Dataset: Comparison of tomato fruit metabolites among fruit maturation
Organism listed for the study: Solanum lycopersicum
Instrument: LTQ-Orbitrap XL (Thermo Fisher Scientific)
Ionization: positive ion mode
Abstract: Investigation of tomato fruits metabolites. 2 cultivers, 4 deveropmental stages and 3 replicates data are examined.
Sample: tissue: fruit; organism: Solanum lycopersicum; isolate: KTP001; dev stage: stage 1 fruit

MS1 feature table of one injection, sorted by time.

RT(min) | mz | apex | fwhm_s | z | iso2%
13.97 | 315.180 | 6.1e4 | 13 | 1 | -
13.97 | 350.217 | 4.4e4 | 19 | - | -
13.97 | 473.202 | 4.2e4 | 11 | - | -
13.97 | 378.249 | 3.9e4 | 11 | - | -
13.97 | 474.176 | 3.2e4 | 9 | - | -
13.97 | 404.228 | 3.2e4 | 15 | - | -
14.00 | 387.201 | 1.5e5 | 11 | 1 | -
14.00 | 225.148 | 7.5e4 | 15 | - | -
14.00 | 207.138 | 6.4e4 | 11 | - | -
14.00 | 492.186 | 4.3e4 | 11 | - | -
14.03 | 327.068 | 5.2e4 | 24 | - | -
14.03 | 577.892 | 3.6e4 | 11 | - | -
14.03 | 577.935 | 3.3e4 | 24 | - | -
14.07 | 324.144 | 3.0e4 | 11 | - | -
14.10 | 243.123 | 1.7e5 | 13 | 1 | -
14.10 | 615.241 | 6.4e4 | 11 | - | -
14.10 | 199.180 | 6.3e4 | 35 | - | -
14.10 | 327.071 | 4.5e4 | 19 | - | -
14.13 | 225.112 | 7.5e4 | 15 | - | -
14.13 | 335.184 | 5.3e4 | 9 | 2 | -
14.13 | 430.255 | 5.1e4 | 15 | 1 | -
14.13 | 207.102 | 3.8e4 | 15 | - | -
14.16 | 556.204 | 5.5e4 | 9 | - | -
14.16 | 669.360 | 3.3e4 | 19 | - | -
14.19 | 177.055 | 1.5e5 | 13 | - | -
14.22 | 235.175 | 3.1e4 | 58 | - | -
14.25 | 199.202 | 5.4e4 | 15 | - | -
14.25 | 578.104 | 3.0e4 | 20 | - | -
14.29 | 327.055 | 4.0e4 | 21 | - | -
14.29 | 578.081 | 3.8e4 | 17 | - | -
14.29 | 294.191 | 3.3e4 | 32 | - | -
14.32 | 682.255 | 8.3e4 | 13 | 1 | -
14.32 | 327.049 | 5.2e4 | 7 | - | -
14.32 | 700.281 | 4.5e4 | 11 | - | -
14.32 | 473.202 | 3.6e4 | 15 | - | -
14.32 | 455.191 | 3.6e4 | 9 | - | -
14.32 | 189.127 | 3.4e4 | 11 | - | -
14.32 | 490.228 | 3.3e4 | 15 | - | -
14.35 | 145.050 | 1.8e5 | 43 | - | -
14.35 | 235.185 | 5.3e4 | 45 | - | -
14.35 | 235.176 | 3.0e4 | 15 | - | -
14.41 | 629.256 | 7.1e4 | 13 | 1 | -
14.41 | 327.042 | 5.1e4 | 11 | - | -
14.41 | 578.185 | 3.2e4 | 17 | - | -
14.44 | 199.199 | 6.2e4 | 17 | - | -
14.53 | 479.202 | 7.5e4 | 9 | - | -
14.53 | 476.306 | 5.7e4 | 13 | - | -
14.53 | 199.201 | 5.5e4 | 7 | - | -
14.53 | 578.093 | 2.9e4 | 22 | - | -
14.56 | 864.483 | 5.8e4 | 13 | 1 | -
14.59 | 327.027 | 5.0e4 | 11 | - | -
14.59 | 196.091 | 4.5e4 | 340 | - | -
14.63 | 578.216 | 3.0e4 | 15 | - | -
14.66 | 304.121 | 3.1e4 | 9 | - | -
14.69 | 286.111 | 5.3e4 | 11 | - | -
14.69 | 578.038 | 4.0e4 | 25 | - | -
14.69 | 578.019 | 3.7e4 | 15 | - | -
14.69 | 578.111 | 3.1e4 | 38 | - | -
14.72 | 273.087 | 4.5e4 | 11 | - | -
14.72 | 577.819 | 3.0e4 | 21 | - | -
14.75 | 199.205 | 5.0e4 | 17 | - | -
14.75 | 577.929 | 3.2e4 | 25 | - | -
14.78 | 578.058 | 3.0e4 | 11 | - | -
14.78 | 447.222 | 3.0e4 | 9 | - | -
14.81 | 199.203 | 6.4e4 | 36 | - | -
14.84 | 369.118 | 6.7e4 | 13 | - | -
14.84 | 327.034 | 4.9e4 | 21 | - | -
14.84 | 578.177 | 3.3e4 | 21 | - | -
14.88 | 177.055 | 6.2e4 | 13 | - | -
14.88 | 578.014 | 3.6e4 | 12 | - | -
14.91 | 181.086 | 6.9e4 | 15 | - | -
14.94 | 199.096 | 2.0e5 | 13 | 1 | -
14.94 | 378.176 | 1.5e5 | 13 | 1 | -
14.94 | 163.133 | 1.4e5 | 173 | 1 | -
14.94 | 207.138 | 9.2e4 | 13 | 1 | -
14.94 | 437.180 | 8.6e4 | 13 | - | -
14.94 | 303.090 | 8.4e4 | 15 | - | -
14.94 | 214.180 | 7.7e4 | 12 | - | -
14.94 | 249.060 | 6.4e4 | 13 | - | -
14.94 | 163.075 | 5.9e4 | 13 | - | -
14.94 | 518.260 | 4.2e4 | 13 | - | -
14.94 | 165.091 | 3.6e4 | 19 | - | -
14.94 | 123.117 | 3.5e4 | 19 | - | -
14.97 | 495.184 | 5.3e4 | 12 | - | -
14.97 | 419.170 | 4.7e4 | 13 | - | -
14.97 | 455.249 | 4.1e4 | 12 | - | -
14.97 | 527.121 | 3.8e4 | 12 | - | -
14.97 | 343.139 | 3.1e4 | 19 | - | -
15.00 | 327.053 | 4.7e4 | 13 | - | -
15.04 | 199.180 | 7.0e4 | 70 | - | -
15.04 | 352.233 | 6.0e4 | 109 | - | -
15.07 | 327.059 | 3.9e4 | 17 | - | -
15.10 | 199.201 | 5.7e4 | 23 | - | -
15.10 | 577.955 | 3.6e4 | 17 | - | -
15.20 | 578.181 | 5.2e4 | 12 | - | -
15.20 | 251.185 | 3.2e4 | 36 | - | -
15.23 | 327.066 | 4.3e4 | 23 | - | -
15.26 | 212.165 | 2.9e4 | 13 | - | -
15.29 | 630.277 | 5.6e4 | 13 | - | -
15.29 | 578.052 | 3.5e4 | 20 | - | -
